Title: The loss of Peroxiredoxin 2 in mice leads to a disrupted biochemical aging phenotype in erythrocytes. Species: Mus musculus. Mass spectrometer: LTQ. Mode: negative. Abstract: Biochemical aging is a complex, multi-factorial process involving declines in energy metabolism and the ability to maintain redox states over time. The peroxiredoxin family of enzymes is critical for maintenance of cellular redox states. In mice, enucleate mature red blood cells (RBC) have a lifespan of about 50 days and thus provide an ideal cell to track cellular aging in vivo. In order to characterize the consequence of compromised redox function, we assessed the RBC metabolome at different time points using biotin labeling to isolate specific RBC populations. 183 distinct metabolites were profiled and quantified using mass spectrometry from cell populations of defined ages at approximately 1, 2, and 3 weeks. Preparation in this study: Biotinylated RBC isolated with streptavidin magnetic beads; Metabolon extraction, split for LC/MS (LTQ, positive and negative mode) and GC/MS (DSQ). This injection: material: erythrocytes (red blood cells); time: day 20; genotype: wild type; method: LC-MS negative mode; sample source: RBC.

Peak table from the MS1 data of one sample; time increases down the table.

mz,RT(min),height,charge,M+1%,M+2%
533.1,6.41,1.7e3,-,-,-
593.4,6.41,1.4e3,-,-,-
465.4,6.41,1.2e3,-,-,-
443.6,6.41,1.2e3,-,-,-
451.0,6.41,9.7e2,-,-,-
516.6,6.41,9.5e2,-,-,-
267.1,6.41,3.8e3,-,-,-
441.4,6.41,1.9e3,-,-,-
456.8,6.41,1.8e3,-,-,-
427.5,6.41,1.8e3,-,-,-
624.1,6.41,1.7e3,-,-,-
468.0,6.41,1.4e3,-,-,-
599.6,6.41,1.3e3,-,-,-
656.6,6.41,1.2e3,-,-,-
421.8,6.41,1.0e3,-,-,-
476.0,6.41,9.5e2,-,-,-
576.6,6.41,9.5e2,-,-,-
178.2,6.42,6.4e3,-,-,-
272.8,6.42,4.3e3,-,-,-
365.3,6.42,3.1e3,-,-,-
378.0,6.42,2.9e3,-,-,-
222.1,6.42,2.8e3,-,-,-
266.2,6.42,2.3e3,-,-,-
402.1,6.42,2.1e3,-,-,-
430.8,6.42,1.5e3,-,-,-
389.9,6.42,1.4e3,-,-,-
348.2,6.42,1.3e3,-,-,-
598.5,6.42,1.3e3,-,-,-
292.5,6.42,1.3e3,-,-,-
517.8,6.42,1.1e3,-,-,-
308.6,6.42,1.1e3,-,-,-
432.7,6.42,1.0e3,-,-,-
520.0,6.42,1.0e3,-,-,-
380.8,6.42,1.0e3,-,-,-
312.4,6.43,4.5e3,-,-,-
196.1,6.43,3.3e3,-,-,-
247.0,6.43,2.8e3,-,-,-
476.6,6.43,2.7e3,1,36,-
289.0,6.43,1.5e3,-,-,-
561.8,6.43,1.3e3,-,-,-
